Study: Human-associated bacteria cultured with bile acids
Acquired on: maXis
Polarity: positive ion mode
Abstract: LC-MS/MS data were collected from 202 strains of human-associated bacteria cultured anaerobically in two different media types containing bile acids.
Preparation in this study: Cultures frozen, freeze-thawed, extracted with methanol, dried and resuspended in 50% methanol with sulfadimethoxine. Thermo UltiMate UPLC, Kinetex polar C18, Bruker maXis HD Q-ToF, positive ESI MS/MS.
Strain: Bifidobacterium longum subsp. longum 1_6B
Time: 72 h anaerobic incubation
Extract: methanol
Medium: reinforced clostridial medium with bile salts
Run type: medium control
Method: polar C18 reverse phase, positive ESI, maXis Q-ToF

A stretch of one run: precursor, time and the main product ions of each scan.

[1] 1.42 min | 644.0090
[147.0762, 17%]
[155.0839, 22%]
[175.1167, 23%]
[201.1308, 25%]
[207.1184, 19%]
[377.0618, 18%]
[441.1123, 17%]
[448.1783, 22%]
[457.2056, 31%]
[458.0677, 22%]
[486.2167, 18%]
[508.2487, 22%]
[509.2079, 18%]
[546.2230, 20%]
[605.7180, 20%]
[616.2787, 17%]
[642.2982, 31%]
[644.0057, 100%]

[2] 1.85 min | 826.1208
[146.0603, 3%]
[188.0705, 42%]
[189.0750, 4%]
[205.0968, 18%]
[622.0291, 100%]
[623.0298, 12%]

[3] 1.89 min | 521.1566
[84.0427, 16%]
[100.0217, 17%]
[102.0528, 20%]
[110.0732, 14%]
[128.0716, 18%]
[130.0486, 15%]
[146.0261, 100%]
[148.0629, 14%]
[159.0711, 17%]
[171.0751, 26%]
[188.0728, 27%]
[189.0861, 13%]
[213.0878, 13%]
[217.0646, 65%]
[245.0589, 58%]
[259.0932, 74%]
[277.1017, 14%]
[484.0879, 14%]

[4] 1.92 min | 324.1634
[110.0700, 10%]
[120.0826, 14%]
[121.0837, 17%]
[129.1003, 10%]
[130.0641, 18%]
[162.0706, 10%]
[200.1528, 15%]
[210.0902, 12%]
[213.1050, 11%]
[221.1365, 11%]
[226.1216, 9%]
[229.1552, 11%]
[235.1374, 11%]
[244.1621, 13%]
[254.1268, 11%]
[272.1351, 100%]
[311.1891, 9%]
[322.1294, 11%]

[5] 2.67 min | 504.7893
[86.0959, 8%]
[127.0855, 5%]
[133.0594, 7%]
[136.0749, 25%]
[169.1317, 9%]
[197.1285, 7%]
[213.0877, 7%]
[215.1393, 15%]
[226.1189, 14%]
[229.1542, 100%]
[230.1137, 47%]
[230.1571, 10%]
[231.1167, 6%]
[249.1585, 12%]
[292.1297, 6%]
[325.1864, 6%]
[339.2033, 7%]
[468.2470, 11%]

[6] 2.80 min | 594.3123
[84.0454, 6%]
[86.0953, 18%]
[101.0725, 6%]
[120.0800, 12%]
[129.1039, 6%]
[136.0742, 6%]
[211.1468, 9%]
[229.1510, 6%]
[245.1138, 100%]
[246.1210, 10%]
[279.1694, 14%]
[317.1421, 10%]
[342.1809, 31%]
[365.2154, 9%]
[427.2690, 6%]
[455.2654, 20%]
[583.3236, 18%]
[584.3266, 9%]

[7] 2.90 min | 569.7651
[86.0948, 12%]
[110.0713, 11%]
[129.1038, 13%]
[136.0779, 23%]
[183.1457, 11%]
[229.1529, 15%]
[263.1371, 12%]
[326.2053, 24%]
[340.1585, 11%]
[394.1861, 11%]
[441.2176, 46%]
[441.7189, 24%]
[512.2536, 11%]
[525.2588, 100%]
[525.7607, 69%]
[526.2635, 30%]
[561.2560, 44%]
[569.7680, 23%]

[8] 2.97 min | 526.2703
[136.0747, 20%]
[171.1458, 14%]
[216.1257, 23%]
[217.1309, 27%]
[229.1535, 100%]
[230.1572, 15%]
[245.1283, 21%]
[286.1719, 15%]
[302.1434, 14%]
[313.1526, 18%]
[341.1569, 13%]
[343.1663, 21%]
[371.1675, 18%]
[376.6822, 14%]
[389.1743, 15%]
[399.2013, 29%]
[425.2095, 21%]
[474.7453, 13%]

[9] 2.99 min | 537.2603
[86.1001, 100%]
[110.0732, 56%]
[120.0819, 74%]
[129.1057, 55%]
[229.1565, 66%]
[235.1427, 75%]
[245.1316, 51%]
[264.1295, 46%]
[280.1154, 48%]
[313.1498, 100%]
[315.1659, 60%]
[337.1802, 52%]
[343.1617, 65%]
[378.0410, 54%]
[408.7719, 56%]
[441.1011, 52%]
[495.7472, 99%]
[535.2772, 49%]

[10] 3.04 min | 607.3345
[120.0816, 5%]
[129.1022, 4%]
[136.0754, 13%]
[155.0795, 8%]
[183.1502, 10%]
[185.1639, 11%]
[213.0876, 16%]
[213.1604, 18%]
[217.1318, 9%]
[230.1131, 100%]
[231.1147, 10%]
[252.1363, 9%]
[337.2204, 20%]
[365.2220, 26%]
[399.1989, 10%]
[478.3085, 4%]
[581.3364, 5%]
[594.3234, 5%]

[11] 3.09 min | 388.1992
[98.0583, 15%]
[110.0738, 17%]
[126.0533, 19%]
[171.1479, 100%]
[199.1439, 15%]
[297.1430, 23%]
[318.1130, 19%]
[320.1440, 35%]
[345.6701, 14%]
[346.6775, 28%]
[360.1591, 23%]
[361.1581, 15%]
[361.6658, 34%]
[368.6727, 63%]
[369.1708, 49%]
[375.6569, 18%]
[376.1506, 16%]
[384.6621, 27%]

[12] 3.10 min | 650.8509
[86.0964, 6%]
[120.0822, 10%]
[136.0741, 7%]
[173.1306, 14%]
[183.1494, 9%]
[201.1236, 19%]
[213.0852, 5%]
[230.1143, 100%]
[231.1166, 9%]
[244.1283, 6%]
[245.1259, 6%]
[252.1352, 8%]
[300.1931, 27%]
[337.2229, 18%]
[365.2170, 23%]
[594.3204, 19%]
[609.3400, 10%]
[610.3382, 8%]

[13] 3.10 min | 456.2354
[136.0752, 100%]
[137.0788, 10%]
[155.0811, 5%]
[169.0973, 5%]
[217.1353, 5%]
[229.1516, 4%]
[235.1441, 44%]
[236.1448, 6%]
[247.1451, 3%]
[263.1347, 4%]
[264.1470, 4%]
[292.1437, 5%]
[325.1713, 7%]
[325.6682, 3%]
[383.2268, 10%]
[384.2336, 4%]
[405.2070, 4%]
[439.1938, 5%]

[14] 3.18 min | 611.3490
[86.0976, 19%]
[127.0819, 7%]
[129.1012, 7%]
[197.1282, 35%]
[201.1226, 8%]
[212.1059, 11%]
[214.1146, 8%]
[229.1503, 9%]
[245.1129, 100%]
[246.1195, 15%]
[296.1975, 25%]
[342.1800, 16%]
[355.1636, 8%]
[395.2666, 10%]
[455.2604, 9%]
[492.3152, 11%]
[583.3260, 20%]
[584.3333, 16%]

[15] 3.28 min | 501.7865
[86.1004, 22%]
[120.0816, 27%]
[136.0769, 65%]
[155.0781, 39%]
[185.1647, 100%]
[213.1564, 16%]
[214.1654, 13%]
[217.1330, 39%]
[229.1555, 78%]
[230.1576, 27%]
[245.1272, 19%]
[261.1246, 22%]
[270.1442, 16%]
[286.1767, 28%]
[315.2093, 15%]
[339.2413, 15%]
[383.2306, 53%]
[399.2023, 26%]

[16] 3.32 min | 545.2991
[86.0953, 26%]
[111.0733, 14%]
[129.0995, 17%]
[136.0739, 15%]
[155.0815, 22%]
[173.1282, 58%]
[201.1233, 70%]
[202.1269, 13%]
[217.1376, 20%]
[229.1550, 100%]
[276.1346, 17%]
[286.1778, 20%]
[300.1894, 19%]
[332.1623, 17%]
[342.1819, 13%]
[383.2314, 58%]
[384.2313, 18%]
[390.2267, 14%]

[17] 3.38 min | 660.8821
[86.0948, 17%]
[120.0801, 19%]
[197.1285, 24%]
[227.1025, 36%]
[229.1136, 15%]
[245.1302, 11%]
[296.1953, 38%]
[342.1776, 9%]
[344.1803, 100%]
[345.1897, 23%]
[358.2089, 10%]
[395.2642, 18%]
[396.2723, 9%]
[455.2656, 11%]
[486.2726, 12%]
[555.3251, 13%]
[583.3207, 33%]
[584.3194, 9%]

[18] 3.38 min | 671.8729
[169.1339, 38%]
[170.1409, 13%]
[186.1240, 11%]
[197.1289, 69%]
[200.1368, 11%]
[215.1060, 11%]
[226.1172, 11%]
[231.0970, 11%]
[242.1272, 14%]
[245.1268, 11%]
[261.1310, 13%]
[296.1968, 100%]
[341.1914, 13%]
[395.2609, 13%]
[412.2772, 13%]
[450.3263, 11%]
[463.9532, 11%]
[634.6223, 13%]

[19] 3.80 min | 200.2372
[84.9596, 21%]
[91.0527, 20%]
[98.9740, 8%]
[101.9489, 9%]
[105.0706, 8%]
[115.1348, 11%]
[116.1487, 8%]
[119.9401, 8%]
[126.0719, 11%]
[155.0808, 8%]
[155.9743, 9%]
[158.9702, 10%]
[168.9688, 10%]
[174.9772, 23%]
[176.9843, 9%]
[194.9898, 9%]
[197.1336, 9%]
[200.2388, 100%]

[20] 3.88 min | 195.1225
[82.0158, 13%]
[84.9622, 16%]
[91.0607, 10%]
[102.9486, 9%]
[107.0482, 87%]
[114.9184, 9%]
[118.9141, 15%]
[123.0077, 12%]
[135.0438, 100%]
[136.0445, 25%]
[137.0495, 7%]
[153.1386, 13%]
[154.0748, 10%]
[154.9429, 7%]
[162.9186, 8%]
[180.8921, 8%]
[181.0147, 11%]
[195.1196, 13%]

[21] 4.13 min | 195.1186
[78.0469, 8%]
[79.0552, 6%]
[84.9419, 11%]
[97.9894, 7%]
[98.9840, 6%]
[107.0484, 73%]
[124.1145, 8%]
[135.0444, 100%]
[135.0805, 4%]
[137.1735, 6%]
[147.9188, 7%]
[153.0626, 7%]
[161.0152, 6%]
[163.0392, 5%]
[164.9805, 10%]
[169.1343, 6%]
[169.9445, 6%]
[181.0291, 7%]

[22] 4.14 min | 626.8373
[90.9762, 14%]
[128.9514, 17%]
[288.9286, 11%]
[331.9271, 10%]
[352.9708, 11%]
[395.9695, 12%]
[415.9800, 9%]
[417.1857, 11%]
[456.9875, 17%]
[474.9391, 11%]
[477.2368, 10%]
[478.9809, 14%]
[541.0075, 27%]
[542.0166, 15%]
[559.0485, 9%]
[623.0288, 92%]
[624.0285, 100%]
[625.0447, 18%]

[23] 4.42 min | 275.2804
[85.0982, 5%]
[86.1029, 5%]
[88.0760, 65%]
[89.0790, 4%]
[102.0906, 16%]
[106.0852, 64%]
[107.0862, 8%]
[158.9264, 13%]
[177.0949, 5%]
[181.9141, 6%]
[183.0841, 5%]
[191.9433, 8%]
[212.2392, 5%]
[230.2489, 10%]
[256.2637, 100%]
[257.2667, 7%]
[257.9555, 5%]
[258.2706, 5%]

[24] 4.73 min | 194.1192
[79.0561, 8%]
[81.0322, 4%]
[107.0476, 100%]
[108.0534, 13%]
[117.9368, 4%]
[125.0733, 7%]
[134.9433, 4%]
[135.0434, 87%]
[136.0466, 10%]
[169.9567, 4%]

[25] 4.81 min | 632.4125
[337.2555, 4%]
[355.2634, 100%]
[356.2670, 26%]
[357.2681, 4%]
[373.2737, 21%]
[374.2769, 6%]
[419.2611, 3%]
[428.2697, 3%]
[431.2776, 16%]
[432.2802, 4%]
[447.2419, 15%]
[448.2428, 4%]
[465.2527, 25%]
[466.2560, 5%]
[483.2632, 5%]

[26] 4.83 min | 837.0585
[355.2630, 4%]
[373.2739, 4%]
[431.2770, 100%]
[432.2809, 21%]
[449.2875, 6%]

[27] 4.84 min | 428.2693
[159.1174, 5%]
[213.1636, 4%]
[245.1518, 3%]
[259.1667, 3%]
[337.2530, 4%]
[355.2633, 100%]
[356.2671, 30%]
[357.2694, 4%]
[373.2750, 6%]
[393.2111, 3%]
[411.2192, 5%]

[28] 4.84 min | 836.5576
[355.2628, 4%]
[373.2740, 6%]
[431.2769, 100%]
[432.2809, 18%]
[449.2877, 6%]

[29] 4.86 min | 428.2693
[145.0995, 3%]
[147.1167, 4%]
[159.1167, 3%]
[245.1542, 4%]
[261.1848, 3%]
[337.2523, 4%]
[355.2630, 100%]
[356.2655, 28%]
[357.2686, 3%]
[411.2208, 5%]

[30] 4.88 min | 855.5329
[185.1389, 7%]
[339.1003, 5%]
[355.2687, 20%]
[374.2699, 7%]
[431.2796, 29%]
[432.2745, 15%]
[433.2834, 8%]
[447.2444, 48%]
[448.2521, 30%]
[453.2537, 40%]
[465.2537, 68%]
[466.2567, 34%]
[467.2452, 7%]
[483.2638, 14%]
[642.8813, 5%]
[651.3881, 15%]
[839.5712, 5%]
[855.5343, 100%]

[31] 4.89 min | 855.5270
[215.1386, 2%]
[337.2658, 2%]
[355.2654, 7%]
[373.2740, 8%]
[431.2784, 9%]
[432.2747, 4%]
[447.2506, 14%]
[448.2438, 8%]
[453.2546, 10%]
[454.2568, 2%]
[465.2541, 19%]
[466.2642, 3%]
[471.2770, 3%]
[533.2270, 3%]
[651.8775, 4%]
[652.3897, 3%]
[827.3944, 2%]
[855.5306, 100%]

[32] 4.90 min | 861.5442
[355.2704, 10%]
[373.2692, 14%]
[374.2816, 12%]
[431.2747, 49%]
[432.2750, 10%]
[433.2851, 11%]
[435.2402, 9%]
[453.2599, 100%]
[454.2595, 35%]
[471.2678, 16%]
[589.2220, 9%]
[651.3774, 15%]
[657.4065, 11%]
[843.5512, 11%]
[857.5102, 18%]
[857.5742, 9%]
[858.5352, 9%]
[861.5417, 38%]

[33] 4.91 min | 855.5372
[183.1146, 4%]
[217.1029, 5%]
[355.2673, 10%]
[431.2749, 9%]
[432.2858, 13%]
[447.2411, 31%]
[453.2584, 26%]
[454.2551, 9%]
[465.2519, 71%]
[466.2549, 12%]
[483.2583, 7%]
[484.2646, 6%]
[589.2380, 5%]
[616.3586, 5%]
[642.8889, 7%]
[651.8879, 15%]
[670.3492, 5%]
[855.5311, 100%]

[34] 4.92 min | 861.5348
[136.0750, 5%]
[249.0879, 4%]
[355.2601, 5%]
[424.1388, 5%]
[431.2805, 17%]
[435.2532, 6%]
[451.0174, 5%]
[453.2587, 100%]
[454.2604, 29%]
[455.2628, 6%]
[466.2523, 7%]
[467.2603, 8%]
[471.2655, 8%]
[472.2693, 6%]
[771.4967, 4%]
[841.5410, 5%]
[857.5203, 8%]
[858.5191, 10%]

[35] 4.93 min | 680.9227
[163.1507, 7%]
[355.2647, 100%]
[356.2651, 13%]
[357.2673, 6%]
[373.2719, 11%]
[374.2814, 7%]
[401.2426, 6%]
[431.2901, 6%]
[441.2218, 7%]
[447.2360, 19%]
[453.2588, 11%]
[456.2531, 8%]
[465.2502, 21%]
[466.2537, 14%]
[483.2607, 10%]
[580.9921, 5%]
[632.9121, 6%]
[642.4046, 6%]

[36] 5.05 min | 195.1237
[91.0525, 10%]
[98.0613, 6%]
[107.0482, 32%]
[115.9618, 8%]
[116.9302, 7%]
[116.9724, 6%]
[121.0818, 7%]
[135.0452, 100%]
[136.0466, 15%]
[141.1313, 10%]
[148.1120, 8%]
[154.0704, 5%]
[169.1327, 10%]

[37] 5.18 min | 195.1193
[85.9461, 8%]
[91.0538, 7%]
[95.0518, 10%]
[96.9364, 8%]
[99.0630, 8%]
[107.0484, 39%]
[118.9502, 11%]
[124.1139, 9%]
[135.0433, 100%]
[136.0495, 17%]
[137.0505, 7%]
[151.0630, 7%]
[154.0730, 8%]
[162.0910, 5%]
[174.9678, 8%]
[179.0915, 7%]
[188.9724, 7%]

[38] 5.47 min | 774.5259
[90.9760, 9%]
[145.0482, 5%]
[157.0750, 7%]
[158.9649, 11%]
[167.0078, 4%]
[185.1302, 5%]
[226.9524, 14%]
[250.9317, 5%]
[356.0485, 6%]
[377.1915, 5%]
[391.1916, 6%]
[424.4547, 5%]
[437.1927, 100%]
[438.1966, 29%]
[441.8209, 7%]
[475.2319, 5%]
[499.7720, 5%]
[560.9972, 5%]

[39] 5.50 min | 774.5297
[146.9597, 8%]
[157.0820, 10%]
[158.9682, 18%]
[186.1228, 8%]
[200.8756, 7%]
[216.9212, 15%]
[226.9481, 15%]
[280.9185, 8%]
[288.9269, 10%]
[336.9421, 9%]
[437.1167, 13%]
[437.1973, 100%]
[438.2010, 27%]
[438.4157, 11%]
[570.7520, 10%]
[672.9612, 8%]
[677.9788, 8%]
[746.3207, 11%]

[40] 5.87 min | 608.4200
[247.1709, 3%]
[339.2675, 6%]
[357.2791, 100%]
[358.2833, 28%]
[412.2758, 4%]
[431.2495, 15%]
[432.2488, 4%]
[449.2571, 21%]
[450.2633, 7%]
[467.2682, 14%]

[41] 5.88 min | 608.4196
[95.0857, 3%]
[181.1224, 5%]
[229.1927, 4%]
[243.2105, 5%]
[247.1689, 4%]
[275.2003, 3%]
[321.2545, 3%]
[339.2709, 8%]
[357.2792, 100%]
[358.2823, 30%]
[412.2722, 5%]
[431.2462, 13%]
[432.2473, 4%]
[449.2551, 33%]
[450.2618, 15%]
[451.2652, 5%]
[467.2710, 14%]
[468.2734, 6%]

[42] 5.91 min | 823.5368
[415.2886, 5%]
[427.7381, 5%]
[431.2531, 43%]
[437.1975, 14%]
[437.2650, 46%]
[438.2690, 6%]
[447.2461, 4%]
[449.2550, 31%]
[450.2648, 7%]
[453.2461, 4%]
[457.2748, 4%]
[467.2746, 23%]
[619.9155, 4%]
[627.3957, 7%]
[627.8839, 7%]
[628.4090, 6%]
[629.9048, 6%]
[823.5425, 100%]

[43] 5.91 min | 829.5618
[415.2790, 12%]
[437.1962, 22%]
[437.2643, 100%]
[438.1959, 6%]
[438.2673, 26%]
[439.1927, 3%]
[439.2738, 4%]
[455.2748, 3%]
[829.5650, 10%]

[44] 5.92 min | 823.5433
[292.1261, 5%]
[415.2793, 19%]
[426.9768, 4%]
[431.2554, 20%]
[432.2875, 6%]
[433.1966, 6%]
[433.2647, 5%]
[434.3079, 5%]
[435.1649, 5%]
[435.2313, 6%]
[437.1816, 8%]
[437.2624, 31%]
[449.2621, 6%]
[467.2704, 6%]
[627.4044, 11%]
[627.8844, 11%]
[699.5111, 5%]
[823.5378, 100%]

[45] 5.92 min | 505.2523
[85.0627, 11%]
[140.0683, 11%]
[153.0864, 11%]
[203.0214, 9%]
[214.1183, 11%]
[308.1475, 9%]
[339.1170, 8%]
[402.1692, 8%]
[415.2730, 15%]
[419.2581, 8%]
[431.2536, 20%]
[437.2610, 100%]
[438.2813, 16%]
[441.6946, 9%]
[444.2590, 8%]
[449.2582, 44%]
[451.2653, 8%]
[503.2279, 7%]

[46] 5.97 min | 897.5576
[357.2819, 5%]
[377.1989, 8%]
[437.2594, 27%]
[437.2946, 7%]
[438.2528, 5%]
[453.1756, 5%]
[477.2847, 5%]
[500.2625, 14%]
[501.2547, 11%]
[505.2567, 14%]
[575.2556, 5%]
[596.0195, 6%]
[682.0437, 6%]
[847.5176, 6%]
[850.5978, 6%]
[851.5386, 100%]
[852.5507, 47%]
[853.4277, 5%]

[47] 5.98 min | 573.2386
[304.9080, 8%]
[358.2825, 4%]
[367.1720, 7%]
[390.8964, 4%]
[402.2474, 5%]
[431.2031, 5%]
[431.2483, 4%]
[437.2622, 100%]
[438.2533, 14%]
[439.2780, 4%]
[442.0068, 5%]
[449.2645, 5%]
[478.9826, 4%]
[492.2098, 7%]
[504.3167, 5%]
[506.2445, 10%]
[526.2419, 5%]
[529.4665, 5%]

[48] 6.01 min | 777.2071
[175.9518, 10%]
[200.9534, 13%]
[226.9523, 12%]
[256.9645, 17%]
[373.1280, 9%]
[437.1390, 10%]
[437.1960, 100%]
[437.2592, 24%]
[438.2651, 15%]
[439.2191, 9%]
[455.8193, 9%]
[502.8980, 11%]
[505.2490, 27%]
[528.8508, 10%]
[573.2417, 23%]
[641.2320, 13%]
[654.3970, 11%]
[720.1810, 10%]

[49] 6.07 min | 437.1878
[80.9474, 10%]
[84.0437, 7%]
[90.9781, 11%]
[114.0553, 9%]
[159.9705, 8%]
[166.9390, 13%]
[187.0118, 13%]
[188.0188, 10%]
[198.9609, 9%]
[236.9219, 8%]
[238.1134, 13%]
[248.9096, 9%]
[267.1114, 7%]
[274.9686, 7%]
[298.9555, 9%]
[301.1584, 10%]
[322.2605, 7%]
[437.1924, 100%]

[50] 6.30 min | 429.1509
[90.9758, 100%]
[129.1043, 10%]
[153.0024, 6%]
[158.9678, 23%]
[174.1620, 7%]
[222.9740, 9%]
[226.9504, 42%]
[228.0391, 12%]
[331.1494, 5%]
[333.0773, 5%]

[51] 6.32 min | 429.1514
[90.9767, 100%]
[128.9519, 7%]
[158.9642, 44%]
[159.9661, 18%]
[184.8880, 8%]
[226.9460, 11%]
[239.1567, 5%]
[242.0532, 10%]
[248.0970, 9%]
[311.2755, 12%]
[311.2961, 13%]
[313.3033, 14%]
[324.3273, 7%]
[409.1087, 10%]

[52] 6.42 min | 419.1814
[83.0585, 8%]
[86.0970, 10%]
[90.9752, 8%]
[95.0845, 6%]
[124.0482, 10%]
[146.9779, 8%]
[158.9651, 8%]
[203.0417, 7%]
[231.0471, 6%]
[250.1641, 7%]
[277.1453, 6%]
[286.1130, 10%]
[321.1429, 12%]
[337.1052, 8%]
[360.3124, 6%]
[373.2059, 7%]
[405.2217, 8%]
[419.1805, 100%]

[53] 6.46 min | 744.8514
[128.9558, 9%]
[133.0867, 9%]
[158.9659, 14%]
[200.9525, 100%]
[226.9498, 26%]
[230.9774, 8%]
[252.8706, 8%]
[268.9352, 11%]
[303.1879, 11%]
[336.8536, 8%]
[336.9274, 46%]
[404.9134, 17%]
[407.2110, 10%]
[420.1772, 9%]
[437.1993, 9%]
[472.8955, 9%]
[540.0117, 9%]
[540.8966, 15%]

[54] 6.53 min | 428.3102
[90.9767, 100%]
[123.0800, 9%]
[130.1578, 6%]
[158.9628, 37%]
[182.8947, 13%]
[184.8923, 8%]
[191.1511, 6%]
[226.9479, 49%]
[257.0303, 8%]
[324.3211, 12%]
[325.3235, 17%]
[370.2014, 7%]

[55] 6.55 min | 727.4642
[90.9776, 37%]
[93.0688, 14%]
[158.9699, 10%]
[209.0788, 10%]
[216.9399, 19%]
[315.8777, 11%]
[320.8614, 38%]
[345.0442, 13%]
[345.2473, 13%]
[357.6755, 11%]
[378.9090, 12%]
[390.8835, 12%]
[393.2198, 11%]
[459.2207, 13%]
[497.0192, 12%]
[512.2192, 11%]
[540.9016, 16%]
[727.4733, 100%]

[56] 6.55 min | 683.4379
[175.9513, 11%]
[186.9552, 10%]
[216.9260, 11%]
[263.8641, 10%]
[326.8354, 9%]
[345.2360, 12%]
[345.8817, 8%]
[348.9093, 9%]
[352.7968, 9%]
[364.8931, 12%]
[377.2452, 12%]
[382.9471, 9%]
[386.8751, 10%]
[462.8769, 12%]
[481.2039, 8%]
[499.7966, 9%]
[601.0609, 12%]
[683.4363, 100%]

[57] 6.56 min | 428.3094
[90.9752, 100%]
[91.0529, 9%]
[158.9227, 5%]
[158.9642, 32%]
[159.9691, 7%]
[182.1596, 12%]
[211.0192, 7%]
[226.9503, 25%]
[244.1363, 6%]
[244.8449, 7%]
[289.8886, 5%]
[299.1224, 8%]
[312.8233, 9%]
[324.3254, 7%]
[410.2582, 6%]
[425.3988, 6%]

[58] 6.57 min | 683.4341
[90.9823, 5%]
[132.9841, 5%]
[193.0836, 4%]
[226.9522, 11%]
[228.8803, 4%]
[264.2760, 7%]
[268.0070, 9%]
[280.2968, 5%]
[284.2795, 4%]
[297.8150, 5%]
[332.8923, 5%]
[336.0955, 4%]
[378.9177, 5%]
[410.8024, 5%]
[437.1958, 11%]
[470.8255, 5%]
[644.3870, 5%]
[683.4349, 100%]

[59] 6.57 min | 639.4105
[90.9768, 5%]
[128.9529, 11%]
[130.0779, 5%]
[200.9568, 11%]
[273.0062, 4%]
[273.0706, 7%]
[301.1506, 16%]
[311.2518, 5%]
[336.9294, 4%]
[339.7132, 6%]
[369.3886, 6%]
[393.0079, 6%]
[420.7892, 5%]
[486.0525, 4%]
[603.4188, 4%]
[636.4052, 4%]
[636.8901, 7%]
[639.4074, 100%]

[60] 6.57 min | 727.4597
[90.9776, 8%]
[158.9655, 14%]
[186.8947, 9%]
[200.9543, 23%]
[218.9190, 10%]
[252.8745, 17%]
[320.8612, 19%]
[321.8534, 9%]
[323.1605, 8%]
[352.9822, 9%]
[360.8400, 9%]
[364.1009, 8%]
[377.2467, 9%]
[478.8569, 10%]
[542.4861, 16%]
[724.5192, 9%]
[725.4648, 10%]
[727.4643, 100%]

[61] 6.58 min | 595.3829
[90.9775, 17%]
[184.8892, 8%]
[197.1979, 9%]
[200.9459, 11%]
[216.9476, 7%]
[252.8714, 29%]
[283.2604, 14%]
[320.8629, 22%]
[321.2370, 10%]
[329.2432, 8%]
[333.2734, 7%]
[338.3372, 9%]
[354.0263, 7%]
[381.2148, 10%]
[395.0611, 7%]
[414.7762, 7%]
[420.8998, 8%]
[595.3801, 100%]

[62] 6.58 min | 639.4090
[161.0793, 7%]
[174.9715, 7%]
[216.9473, 8%]
[226.9537, 18%]
[227.9526, 7%]
[228.0645, 6%]
[283.2634, 7%]
[284.8437, 6%]
[301.1404, 17%]
[302.1413, 8%]
[310.3144, 7%]
[380.2814, 7%]
[415.0562, 7%]
[505.2286, 9%]
[505.2652, 8%]
[569.4803, 6%]
[571.3038, 7%]
[639.4094, 100%]

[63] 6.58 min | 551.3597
[109.0277, 14%]
[140.0677, 4%]
[141.0899, 6%]
[162.9945, 6%]
[164.1411, 5%]
[184.8870, 4%]
[200.0984, 4%]
[200.9543, 4%]
[297.2728, 5%]
[425.1641, 6%]
[431.3099, 5%]
[499.2921, 4%]
[505.2316, 4%]
[520.2909, 4%]
[534.4548, 4%]
[549.3331, 9%]
[549.3784, 5%]
[551.3551, 100%]

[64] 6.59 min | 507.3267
[99.0227, 12%]
[112.0508, 9%]
[123.0774, 13%]
[149.0192, 10%]
[151.1469, 10%]
[184.8916, 15%]
[210.0463, 12%]
[239.1972, 12%]
[264.9314, 14%]
[283.2618, 7%]
[284.9726, 7%]
[300.8637, 11%]
[304.8535, 8%]
[371.1566, 16%]
[436.9529, 8%]
[438.1915, 10%]
[447.2410, 12%]
[507.3264, 100%]

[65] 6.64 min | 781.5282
[158.9633, 8%]
[200.9518, 18%]
[264.2603, 8%]
[301.2055, 9%]
[310.9279, 10%]
[370.8909, 8%]
[376.9770, 6%]
[378.9341, 13%]
[421.2081, 8%]
[451.2357, 6%]
[455.1431, 6%]
[458.8293, 7%]
[469.1620, 7%]
[507.1262, 7%]
[510.8671, 7%]
[644.9651, 7%]
[725.8394, 6%]
[781.5280, 100%]

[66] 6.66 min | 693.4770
[83.0609, 8%]
[90.9751, 8%]
[158.9631, 10%]
[159.9634, 7%]
[200.9496, 11%]
[226.9510, 46%]
[284.9308, 7%]
[325.1232, 7%]
[345.2041, 10%]
[360.3211, 22%]
[464.3403, 7%]
[467.9883, 8%]
[472.7323, 8%]
[488.7714, 7%]
[569.2753, 8%]
[629.2603, 8%]
[690.5757, 9%]
[693.4775, 100%]

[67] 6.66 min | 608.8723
[158.9628, 10%]
[174.9561, 3%]
[200.9024, 3%]
[200.9519, 100%]
[249.2280, 5%]
[251.7520, 3%]
[268.0938, 4%]
[294.9345, 4%]
[336.9322, 14%]
[365.1908, 3%]
[382.1759, 4%]
[404.9081, 10%]
[407.2000, 4%]
[446.8266, 3%]
[603.1856, 5%]
[605.4228, 37%]
[606.4273, 15%]

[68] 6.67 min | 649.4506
[90.9751, 4%]
[109.0644, 5%]
[174.9513, 15%]
[186.8847, 4%]
[190.9353, 6%]
[201.9585, 8%]
[226.9523, 12%]
[264.2627, 4%]
[300.8923, 5%]
[310.8364, 5%]
[379.9131, 5%]
[390.2963, 4%]
[444.3136, 5%]
[462.9076, 4%]
[477.3075, 5%]
[480.1178, 5%]
[587.4918, 4%]
[649.4474, 100%]

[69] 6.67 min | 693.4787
[90.9746, 100%]
[226.9545, 92%]
[227.9592, 81%]
[252.8728, 43%]
[284.8173, 48%]
[286.9833, 43%]
[352.9267, 45%]
[353.2586, 81%]
[354.9780, 53%]
[357.1372, 58%]
[360.3286, 75%]
[361.3384, 55%]
[415.3919, 52%]
[463.8222, 47%]
[525.1784, 53%]
[666.3797, 58%]
[675.1841, 62%]
[690.5203, 52%]

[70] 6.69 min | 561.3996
[128.9577, 8%]
[148.9552, 14%]
[158.9703, 10%]
[174.9517, 9%]
[226.9493, 11%]
[288.1425, 9%]
[288.8190, 7%]
[334.8506, 9%]
[395.2245, 8%]
[399.2599, 13%]
[402.8892, 8%]
[425.2252, 11%]
[428.8402, 8%]
[435.3187, 8%]
[518.2684, 10%]
[542.4830, 7%]
[549.9102, 8%]
[561.4040, 100%]

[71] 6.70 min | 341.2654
[86.0954, 9%]
[92.0598, 9%]
[97.1005, 8%]
[100.0784, 10%]
[111.0794, 10%]
[128.1068, 15%]
[136.1187, 18%]
[140.1200, 9%]
[142.0779, 11%]
[146.0561, 10%]
[149.1307, 9%]
[163.1458, 10%]
[167.1440, 21%]
[223.1992, 8%]
[297.2915, 9%]
[322.3177, 8%]
[339.3583, 11%]
[341.2675, 100%]

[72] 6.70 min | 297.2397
[85.0982, 9%]
[90.9754, 100%]
[149.0959, 12%]
[184.8913, 23%]
[186.2240, 14%]
[190.1234, 9%]
[222.0878, 12%]
[226.9543, 21%]
[287.0215, 8%]
[295.1348, 5%]

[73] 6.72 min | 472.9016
[83.0581, 5%]
[90.9763, 7%]
[137.1153, 8%]
[200.9515, 100%]
[201.9551, 18%]
[212.2000, 5%]
[214.2447, 7%]
[260.1701, 8%]
[339.1505, 7%]
[360.7896, 7%]
[391.2064, 7%]
[403.2870, 8%]
[411.0176, 6%]
[413.2595, 6%]
[425.2470, 7%]
[455.2878, 5%]
[457.2455, 6%]
[471.2390, 6%]

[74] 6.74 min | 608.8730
[83.0856, 6%]
[123.1210, 8%]
[158.9619, 4%]
[200.9520, 100%]
[227.1288, 5%]
[266.9763, 5%]
[268.9367, 5%]
[296.2580, 5%]
[336.9277, 20%]
[358.2588, 4%]
[384.7744, 5%]
[404.9122, 5%]
[426.8341, 6%]
[551.4979, 5%]
[605.4230, 21%]
[605.8592, 5%]
[606.3746, 5%]
[606.4358, 6%]
